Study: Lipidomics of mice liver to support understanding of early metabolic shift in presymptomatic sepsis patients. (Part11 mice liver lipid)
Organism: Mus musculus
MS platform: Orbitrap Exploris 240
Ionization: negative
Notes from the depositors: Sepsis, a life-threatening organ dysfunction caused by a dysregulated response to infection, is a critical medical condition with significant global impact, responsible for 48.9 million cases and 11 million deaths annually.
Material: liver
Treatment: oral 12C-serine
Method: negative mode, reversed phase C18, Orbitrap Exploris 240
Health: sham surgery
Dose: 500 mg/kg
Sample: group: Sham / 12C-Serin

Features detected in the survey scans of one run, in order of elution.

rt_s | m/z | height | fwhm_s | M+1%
852 | 696.597 | 1.1e5 | 4 | -
852 | 746.591 | 2.2e5 | 4 | 43
852 | 876.680 | 6.4e4 | 5 | 40
852 | 944.665 | 5.2e4 | 4 | 65
852 | 1131.641 | 5.2e4 | 5 | 51
853 | 995.664 | 2.2e5 | 5 | 64
853 | 849.661 | 1.3e5 | 6 | 60
853 | 1063.652 | 1.2e5 | 5 | 45
853 | 989.647 | 9.7e4 | 5 | 56
853 | 917.649 | 9.7e4 | 5 | 46
853 | 985.636 | 7.0e4 | 5 | 74
853 | 1057.634 | 6.2e4 | 5 | 73
853 | 1125.622 | 5.8e4 | 5 | 66
854 | 702.533 | 7.9e4 | 5 | 33
854 | 779.379 | 5.8e4 | 4 | 36
854 | 239.949 | 5.4e4 | 9 | -
855 | 766.401 | 1.8e5 | 4 | 50
855 | 756.372 | 1.6e5 | 5 | 50
855 | 684.546 | 1.0e5 | 4 | -
855 | 801.512 | 8.6e4 | 3 | 35
855 | 675.515 | 8.1e4 | 4 | 39
855 | 752.533 | 7.8e4 | 4 | -
855 | 807.487 | 7.3e4 | 4 | -
855 | 760.367 | 5.7e4 | 4 | 40
860 | 207.837 | 1.0e5 | 9 | -
860 | 229.921 | 6.2e4 | 28 | -
860 | 316.887 | 5.3e4 | 25 | -
860 | 217.865 | 5.0e4 | 9 | -
860 | 435.894 | 4.8e4 | 35 | -
861 | 726.540 | 1.3e5 | 5 | -
861 | 215.868 | 8.6e4 | 3 | -
862 | 203.074 | 2.1e5 | 5 | -
862 | 1340.240 | 1.7e5 | 3 | -
862 | 576.863 | 1.4e5 | 78 | -
862 | 731.631 | 1.2e5 | 3 | -
862 | 424.911 | 1.2e5 | 6 | -
862 | 644.851 | 1.1e5 | 92 | -
862 | 395.908 | 1.1e5 | 92 | -
862 | 780.825 | 1.1e5 | 5 | -
862 | 463.895 | 1.0e5 | 7 | -
862 | 492.898 | 9.9e4 | 13 | -
862 | 712.838 | 9.8e4 | 17 | -
862 | 718.854 | 9.2e4 | 52 | -
862 | 530.867 | 8.7e4 | 16 | -
862 | 254.917 | 8.7e4 | 87 | -
862 | 356.923 | 7.5e4 | 11 | -
862 | 396.891 | 7.0e4 | 7 | -
862 | 734.830 | 6.4e4 | 9 | -
862 | 384.875 | 6.3e4 | 16 | -
862 | 791.536 | 2.3e5 | 4 | 52
862 | 201.071 | 2.1e5 | 4 | -
862 | 744.581 | 2.0e5 | 3 | -
862 | 786.627 | 1.8e5 | 4 | 62
862 | 728.539 | 1.2e5 | 5 | -
862 | 634.822 | 9.9e4 | 7 | -
862 | 560.886 | 8.8e4 | 8 | -
862 | 786.841 | 8.5e4 | 7 | -
862 | 812.564 | 7.5e4 | 5 | -
862 | 227.493 | 7.1e4 | 6 | -
862 | 735.843 | 6.8e4 | 6 | -
862 | 322.904 | 6.7e4 | 10 | -
862 | 526.852 | 5.9e4 | 7 | -
862 | 289.939 | 5.4e4 | 7 | -
863 | 508.876 | 1.9e5 | 65 | -
863 | 504.864 | 1.5e5 | 89 | -
863 | 232.915 | 1.4e5 | 138 | -
863 | 566.835 | 1.1e5 | 8 | -
863 | 327.921 | 9.7e4 | 39 | -
863 | 804.604 | 8.0e4 | 5 | -
863 | 598.854 | 7.3e4 | 33 | -
863 | 702.810 | 6.8e4 | 20 | -
864 | 368.889 | 2.0e5 | 94 | -
864 | 848.659 | 6.5e4 | 3 | -
864 | 316.887 | 6.4e4 | 6 | -
864 | 736.562 | 1.6e5 | 3 | -
864 | 300.902 | 1.5e5 | 226 | -
864 | 745.463 | 1.2e5 | 3 | -
864 | 846.660 | 1.2e5 | 3 | -
865 | 234.912 | 4.6e4 | 129 | -
866 | 679.368 | 5.2e4 | 9 | -
873 | 684.607 | 1.3e5 | 5 | -
873 | 711.625 | 1.1e5 | 5 | 45
873 | 762.622 | 7.2e4 | 4 | 50
873 | 204.974 | 5.2e4 | 90 | -
874 | 491.359 | 1.6e5 | 7 | 37
874 | 685.610 | 9.5e4 | 4 | 63
874 | 306.937 | 5.4e4 | 13 | -
874 | 637.589 | 4.9e4 | 8 | -
875 | 668.620 | 1.2e5 | 4 | 40
875 | 630.810 | 5.0e4 | 7 | -
876 | 748.403 | 1.5e5 | 3 | 38
876 | 205.840 | 6.1e4 | 23 | -
877 | 706.636 | 1.3e5 | 5 | 61
877 | 696.607 | 7.3e4 | 4 | -
877 | 723.626 | 4.8e4 | 3 | -
879 | 794.597 | 1.4e5 | 5 | 63
879 | 712.646 | 5.2e4 | 5 | 60
879 | 750.581 | 5.0e4 | 4 | -
881 | 370.886 | 6.4e4 | 94 | -
886 | 713.575 | 1.7e5 | 5 | 47
886 | 781.562 | 1.4e5 | 4 | 44
886 | 785.536 | 1.1e5 | 5 | 57
886 | 784.404 | 8.0e4 | 4 | 46
886 | 794.432 | 5.2e4 | 3 | 60
890 | 779.598 | 5.3e4 | 5 | -
893 | 303.939 | 5.0e4 | 14 | -
893 | 438.874 | 4.7e4 | 47 | -
894 | 764.593 | 7.9e4 | 4 | 68
894 | 201.071 | 6.8e4 | 6 | -
894 | 656.814 | 5.2e4 | 33 | -
894 | 588.827 | 5.0e4 | 26 | -
894 | 773.495 | 7.3e4 | 4 | -
896 | 721.415 | 5.6e4 | 37 | -
900 | 1445.949 | 7.3e4 | 5 | 98
902 | 708.651 | 8.2e4 | 4 | 39
903 | 1495.965 | 5.6e4 | 5 | 71
904 | 776.434 | 6.2e4 | 3 | -
904 | 696.651 | 5.4e4 | 4 | 47
906 | 794.620 | 5.1e4 | 5 | -
908 | 1395.933 | 1.0e5 | 5 | 66
910 | 1443.932 | 2.5e5 | 4 | 86
910 | 261.892 | 7.0e4 | 130 | -
912 | 806.625 | 6.2e4 | 8 | 36
912 | 494.106 | 4.8e4 | 9 | -
912 | 212.911 | 1.2e5 | 37 | -
912 | 877.663 | 6.1e4 | 7 | -
912 | 831.564 | 5.8e4 | 5 | 58
912 | 1485.919 | 4.9e4 | 4 | 99
913 | 723.478 | 9.4e4 | 4 | 110
913 | 873.610 | 8.5e4 | 6 | 69
913 | 492.362 | 7.1e4 | 6 | -
913 | 263.889 | 5.8e4 | 15 | -
913 | 492.109 | 5.3e4 | 8 | -
914 | 502.137 | 7.9e4 | 15 | 25
914 | 763.576 | 4.8e4 | 13 | 57
916 | 1495.961 | 6.1e4 | 5 | 85
920 | 784.704 | 5.3e4 | 5 | 56
924 | 1423.964 | 2.2e5 | 6 | 102
924 | 1445.947 | 1.1e5 | 5 | 67
929 | 1475.995 | 1.1e5 | 5 | 82
931 | 768.709 | 5.4e4 | 11 | 61
938 | 1425.978 | 6.4e4 | 5 | 81
939 | 1473.978 | 6.0e4 | 6 | 101
940 | 1451.996 | 1.7e5 | 5 | 94
952 | 805.623 | 8.7e4 | 55 | -
953 | 796.740 | 5.6e4 | 8 | 77
966 | 574.849 | 4.9e4 | 16 | -
968 | 436.877 | 1.3e5 | 278 | -
969 | 582.880 | 2.0e5 | 201 | -
969 | 344.135 | 6.4e4 | 7 | -
970 | 491.359 | 1.9e5 | 30 | 40
970 | 449.312 | 4.8e4 | 11 | -
970 | 348.984 | 4.7e4 | 15 | -
971 | 656.814 | 4.7e4 | 81 | -
984 | 226.966 | 2.1e5 | 163 | -
984 | 216.937 | 5.7e4 | 173 | -
985 | 449.312 | 5.8e4 | 10 | 36
986 | 358.860 | 5.2e4 | 24 | -
991 | 1053.884 | 6.3e4 | 3 | 63
999 | 667.857 | 4.7e4 | 28 | -
999 | 877.662 | 1.0e5 | 9 | 67
999 | 708.826 | 8.3e4 | 168 | -
999 | 666.841 | 6.7e4 | 78 | -
1001 | 562.823 | 4.8e4 | 53 | -
1002 | 640.839 | 1.1e5 | 190 | -
1010 | 402.885 | 4.9e4 | 109 | -
1011 | 352.912 | 8.7e4 | 167 | -
1011 | 377.273 | 2.2e5 | 240 | -
1011 | 919.708 | 9.7e4 | 10 | 87
1012 | 572.852 | 1.2e5 | 185 | -
1012 | 718.854 | 1.1e5 | 173 | 29
1013 | 630.811 | 5.7e4 | 16 | -
1015 | 776.813 | 6.4e4 | 152 | -
1022 | 792.789 | 5.3e4 | 26 | -
1026 | 786.842 | 7.1e4 | 140 | -
1029 | 360.857 | 5.0e4 | 6 | -
1032 | 854.830 | 5.3e4 | 15 | -
1032 | 506.861 | 5.5e4 | 34 | -
1040 | 634.890 | 5.4e4 | 76 | -
1042 | 229.921 | 5.0e4 | 9 | -
1042 | 556.874 | 4.8e4 | 99 | -
1053 | 379.932 | 5.7e4 | 6 | -
1054 | 589.841 | 4.8e4 | 27 | -
1054 | 725.815 | 4.6e4 | 56 | -
1055 | 766.785 | 4.8e4 | 18 | -
1057 | 531.883 | 6.0e4 | 174 | -
1063 | 596.840 | 5.1e4 | 6 | -
1064 | 844.801 | 5.0e4 | 14 | -
1116 | 365.140 | 4.8e4 | 7 | -
1120 | 297.153 | 1.5e5 | 320 | -
1125 | 312.172 | 6.3e4 | 18 | -
1130 | 381.868 | 5.6e4 | 40 | -
1130 | 305.216 | 4.8e4 | 97 | -
1135 | 288.859 | 6.9e4 | 70 | -
1136 | 490.824 | 5.1e4 | 21 | -
1137 | 277.184 | 8.7e4 | 152 | -
1139 | 329.085 | 7.0e4 | 86 | -
1139 | 313.880 | 7.0e4 | 76 | -
1140 | 378.275 | 5.9e4 | 88 | -
1141 | 265.148 | 6.4e4 | 71 | -
1144 | 291.200 | 7.5e4 | 74 | -
1146 | 419.320 | 4.8e4 | 103 | -
1146 | 379.156 | 9.8e4 | 125 | -
1147 | 261.892 | 7.1e4 | 34 | -
1149 | 326.188 | 7.1e4 | 89 | -
1151 | 223.985 | 6.9e4 | 81 | -
1153 | 228.903 | 1.1e5 | 235 | -
1153 | 478.390 | 5.1e4 | 30 | -
1154 | 516.827 | 4.9e4 | 20 | -
1157 | 296.890 | 1.9e5 | 252 | -
1160 | 286.862 | 6.7e4 | 81 | -
1161 | 492.821 | 4.9e4 | 20 | -
1161 | 558.811 | 5.3e4 | 81 | -
1163 | 544.861 | 4.7e4 | 18 | -
1165 | 587.827 | 5.7e4 | 11 | -
1167 | 585.830 | 7.3e4 | 103 | -
1168 | 357.877 | 9.0e4 | 147 | -
1168 | 230.900 | 8.0e4 | 184 | -
1169 | 393.172 | 9.9e4 | 204 | -
1170 | 364.877 | 1.2e5 | 217 | -
1171 | 852.815 | 5.1e4 | 5 | -
1171 | 394.891 | 1.2e5 | 3 | -
1171 | 383.865 | 4.7e4 | 83 | -
1172 | 340.203 | 4.7e4 | 26 | -
1174 | 653.817 | 6.8e4 | 40 | -
1176 | 492.821 | 5.0e4 | 18 | -
1180 | 801.817 | 4.8e4 | 7 | -
1181 | 626.798 | 6.3e4 | 89 | -
1181 | 384.862 | 4.9e4 | 7 | -
1181 | 495.849 | 4.7e4 | 10 | -
1182 | 366.874 | 1.0e5 | 203 | -
1184 | 461.159 | 7.5e4 | 64 | -
1184 | 697.816 | 5.3e4 | 11 | -
1185 | 206.994 | 7.1e4 | 96 | -
1185 | 520.872 | 6.0e4 | 44 | -
1185 | 622.877 | 4.8e4 | 56 | -
1186 | 432.865 | 1.2e5 | 167 | -
1186 | 791.790 | 4.8e4 | 6 | -
1186 | 527.872 | 1.5e5 | 159 | -
1186 | 407.187 | 6.7e4 | 44 | -
1188 | 418.915 | 6.8e4 | 5 | -
1188 | 655.815 | 4.8e4 | 12 | -
1190 | 384.897 | 6.4e4 | 11 | -
1190 | 924.753 | 5.3e4 | 12 | -
1190 | 529.146 | 4.7e4 | 43 | -
1190 | 664.827 | 5.3e4 | 44 | -
1192 | 229.921 | 5.0e4 | 9 | -
1193 | 381.958 | 5.1e4 | 38 | -
1194 | 705.821 | 5.3e4 | 16 | -
1194 | 647.860 | 4.9e4 | 28 | -
1195 | 802.814 | 4.8e4 | 6 | -
1195 | 255.922 | 1.2e5 | 217 | -
1196 | 489.214 | 4.9e4 | 46 | -
1197 | 597.856 | 6.9e4 | 66 | -
1198 | 391.897 | 1.4e5 | 151 | -
1198 | 655.816 | 5.1e4 | 12 | -
1199 | 342.969 | 5.8e4 | 11 | -
1199 | 722.787 | 5.6e4 | 10 | -
1199 | 350.928 | 5.4e4 | 13 | -
1199 | 725.876 | 4.9e4 | 20 | -
1201 | 326.903 | 7.4e4 | 7 | -
1202 | 263.889 | 5.8e4 | 33 | -
1202 | 910.774 | 5.3e4 | 26 | -
1203 | 493.852 | 9.5e4 | 5 | -
1203 | 463.896 | 4.8e4 | 27 | -
1203 | 459.884 | 1.3e5 | 200 | -
1203 | 711.837 | 5.7e4 | 40 | -
1204 | 732.814 | 5.4e4 | 12 | -
1204 | 390.880 | 4.8e4 | 89 | -
1204 | 656.813 | 4.8e4 | 18 | -
1207 | 935.795 | 6.2e4 | 51 | -
1208 | 976.763 | 5.2e4 | 15 | -
1208 | 637.833 | 4.7e4 | 9 | -
1209 | 447.143 | 5.6e4 | 89 | -
1210 | 298.887 | 1.3e5 | 231 | -
1210 | 243.954 | 9.1e4 | 54 | -
1210 | 762.773 | 6.5e4 | 73 | -
1210 | 770.865 | 5.5e4 | 13 | -
1210 | 925.764 | 5.1e4 | 15 | -
1211 | 326.903 | 1.0e5 | 4 | -
1211 | 561.840 | 7.0e4 | 44 | -
1211 | 258.916 | 6.3e4 | 8 | -
1213 | 560.808 | 7.0e4 | 37 | -
1213 | 788.777 | 6.6e4 | 36 | -
1213 | 735.844 | 5.1e4 | 28 | -
1213 | 679.850 | 4.7e4 | 9 | -
1214 | 376.903 | 1.5e5 | 140 | -
1214 | 920.804 | 5.2e4 | 7 | -
1215 | 912.787 | 5.4e4 | 18 | -
1215 | 315.041 | 5.3e4 | 26 | -
1217 | 584.814 | 7.6e4 | 65 | -
1217 | 1002.767 | 5.0e4 | 17 | -
1218 | 996.822 | 5.2e4 | 43 | -
1218 | 240.929 | 1.7e5 | 242 | -
1218 | 636.827 | 1.5e5 | 171 | -
1218 | 857.778 | 5.6e4 | 35 | -
1218 | 764.770 | 5.3e4 | 27 | -
1219 | 458.867 | 9.5e4 | 49 | -
1220 | 554.890 | 5.1e4 | 12 | -
1220 | 622.877 | 4.8e4 | 33 | -
1220 | 655.815 | 4.9e4 | 10 | -
1221 | 462.878 | 7.6e4 | 4 | -
1221 | 384.862 | 6.8e4 | 3 | -
1221 | 258.916 | 6.0e4 | 6 | -
1221 | 316.875 | 5.1e4 | 5 | -
1222 | 747.805 | 6.4e4 | 50 | -
1222 | 543.845 | 5.9e4 | 9 | -
1222 | 318.952 | 4.8e4 | 49 | -
1223 | 315.877 | 5.5e4 | 8 | -
1223 | 590.902 | 5.1e4 | 33 | -
1226 | 512.167 | 5.8e4 | 5 | -
1226 | 859.776 | 5.0e4 | 6 | -
1228 | 775.831 | 4.8e4 | 3 | -
1230 | 490.824 | 5.7e4 | 30 | -
1230 | 461.881 | 5.5e4 | 26 | -
1230 | 203.941 | 6.3e4 | 54 | -
1230 | 529.146 | 4.7e4 | 47 | -
1231 | 922.816 | 4.9e4 | 9 | -
1232 | 478.944 | 4.7e4 | 92 | -
1234 | 688.833 | 4.8e4 | 14 | -
1234 | 323.909 | 2.0e5 | 203 | -
1235 | 694.785 | 6.2e4 | 30 | -
1235 | 460.865 | 5.0e4 | 16 | -
1236 | 723.803 | 5.3e4 | 22 | -
1236 | 232.915 | 5.3e4 | 24 | -
1236 | 799.820 | 1.1e5 | 61 | -
1236 | 789.790 | 6.5e4 | 30 | -
1236 | 346.018 | 4.7e4 | 35 | -
1236 | 883.783 | 4.6e4 | 16 | -
1237 | 463.896 | 4.6e4 | 24 | -
1237 | 586.811 | 6.1e4 | 45 | -
1237 | 910.775 | 5.9e4 | 18 | -
1237 | 775.833 | 5.6e4 | 4 | -
1237 | 365.140 | 4.7e4 | 27 | -
1238 | 517.842 | 6.8e4 | 5 | -
1239 | 570.837 | 1.1e5 | 85 | -
1239 | 655.815 | 5.1e4 | 13 | -
1239 | 719.864 | 5.1e4 | 18 | -
1239 | 322.893 | 4.7e4 | 83 | -
1239 | 311.944 | 5.2e4 | 14 | -
1240 | 583.890 | 4.9e4 | 12 | -
1241 | 271.921 | 5.6e4 | 11 | -
1241 | 663.846 | 1.4e5 | 98 | -
1241 | 434.862 | 8.5e4 | 78 | -
1241 | 721.804 | 6.9e4 | 47 | -
1241 | 531.883 | 6.1e4 | 48 | -
1241 | 378.275 | 4.9e4 | 21 | -
1243 | 595.859 | 1.7e5 | 106 | -
1243 | 206.942 | 7.3e4 | 28 | -
1243 | 722.786 | 5.3e4 | 31 | -
1243 | 391.004 | 4.7e4 | 18 | -
1244 | 370.886 | 4.8e4 | 12 | -
1245 | 436.895 | 5.1e4 | 87 | -
1245 | 647.860 | 4.9e4 | 27 | -
1245 | 621.861 | 1.0e5 | 16 | -
1246 | 202.940 | 1.0e5 | 85 | -
1247 | 679.818 | 5.7e4 | 35 | -
1247 | 354.909 | 4.9e4 | 36 | -
1247 | 893.811 | 4.8e4 | 12 | -
1247 | 401.925 | 2.3e5 | 140 | -
1247 | 553.874 | 7.5e4 | 5 | -
1247 | 611.832 | 5.7e4 | 18 | -
1247 | 599.870 | 5.5e4 | 75 | -
1248 | 410.956 | 5.7e4 | 37 | -
1249 | 587.827 | 6.2e4 | 5 | -
1249 | 790.773 | 5.6e4 | 14 | -
1249 | 512.927 | 4.9e4 | 24 | -
1249 | 1002.769 | 4.7e4 | 25 | -
1250 | 537.901 | 2.2e5 | 119 | -
1250 | 652.803 | 7.5e4 | 33 | -
1250 | 236.930 | 5.9e4 | 6 | -
1251 | 394.891 | 2.3e5 | 3 | -
1251 | 258.916 | 1.0e5 | 3 | -
1251 | 384.862 | 6.5e4 | 10 | -
1251 | 316.874 | 6.2e4 | 5 | -
1251 | 724.801 | 5.6e4 | 18 | -
1254 | 568.840 | 1.7e5 | 141 | -
1255 | 435.894 | 2.0e5 | 147 | -
1255 | 299.919 | 1.5e5 | 179 | -
1255 | 638.824 | 1.1e5 | 93 | -
1255 | 325.906 | 7.7e4 | 159 | -
1257 | 731.833 | 1.2e5 | 68 | -
1257 | 502.850 | 1.1e5 | 138 | -
1257 | 425.865 | 8.6e4 | 9 | -
1257 | 720.790 | 7.2e4 | 56 | -
1257 | 830.760 | 5.7e4 | 12 | -
1257 | 628.796 | 5.5e4 | 5 | -
1257 | 856.766 | 5.4e4 | 11 | -
1257 | 512.878 | 1.9e5 | 45 | -
1257 | 444.939 | 7.0e4 | 30 | -
1257 | 535.289 | 4.8e4 | 54 | -
1258 | 500.853 | 1.7e5 | 177 | -
1258 | 485.887 | 7.1e4 | 20 | -
1258 | 629.828 | 6.1e4 | 9 | -
1258 | 857.777 | 5.8e4 | 5 | -
1258 | 308.916 | 2.3e5 | 121 | -
1258 | 503.881 | 2.3e5 | 15 | -
1258 | 673.875 | 1.9e5 | 85 | -
1258 | 648.853 | 1.6e5 | 30 | -
1258 | 444.891 | 1.5e5 | 90 | -
